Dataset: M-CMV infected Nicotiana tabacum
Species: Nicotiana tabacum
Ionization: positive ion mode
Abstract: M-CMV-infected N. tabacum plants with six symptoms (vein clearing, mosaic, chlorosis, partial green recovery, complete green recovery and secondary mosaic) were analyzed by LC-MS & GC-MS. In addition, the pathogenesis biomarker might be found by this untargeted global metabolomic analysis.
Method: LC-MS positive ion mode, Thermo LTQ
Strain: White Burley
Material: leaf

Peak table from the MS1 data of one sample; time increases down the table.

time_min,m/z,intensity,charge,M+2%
5.50,794.4,3.6e5,1,14
5.52,379.2,2.5e5,1,-
5.52,912.0,8.0e4,-,-
5.52,905.8,5.9e4,1,-
5.53,289.3,1.3e5,-,-
5.53,271.4,9.3e4,-,-
5.53,329.4,8.7e4,-,-
5.53,324.3,8.6e4,-,-
5.55,763.8,1.9e5,-,-
5.55,764.4,1.7e6,1,11
5.55,769.7,1.6e6,1,13
5.55,585.7,1.1e5,1,12
5.55,837.4,6.4e4,1,-
5.58,963.9,6.4e4,1,27
5.61,332.2,1.6e5,1,-
5.61,758.2,5.6e4,-,-
5.62,711.8,5.5e4,1,24
5.65,953.9,2.1e5,-,-
5.65,613.6,5.5e4,1,17
5.66,959.9,3.1e6,1,18
5.66,954.6,8.8e5,1,17
5.66,444.3,1.4e5,1,-
5.67,827.9,9.0e4,1,-
5.67,536.2,1.7e5,1,-
5.67,538.2,6.2e4,1,18
5.68,698.4,1.2e5,-,-
5.68,671.6,6.7e4,-,-
5.69,792.4,5.6e4,1,-
5.70,797.8,1.1e5,1,27
5.71,912.4,1.4e5,1,-
5.71,671.1,9.5e4,-,-
5.72,900.9,1.2e5,1,-
5.72,909.9,8.3e4,-,-
5.72,951.9,7.9e4,1,-
5.73,306.3,1.3e5,1,-
5.73,289.3,9.5e4,-,-
5.73,256.4,8.9e4,1,-
5.73,311.4,6.2e4,1,-
5.74,701.6,1.1e5,-,-
5.74,878.8,1.4e5,1,-
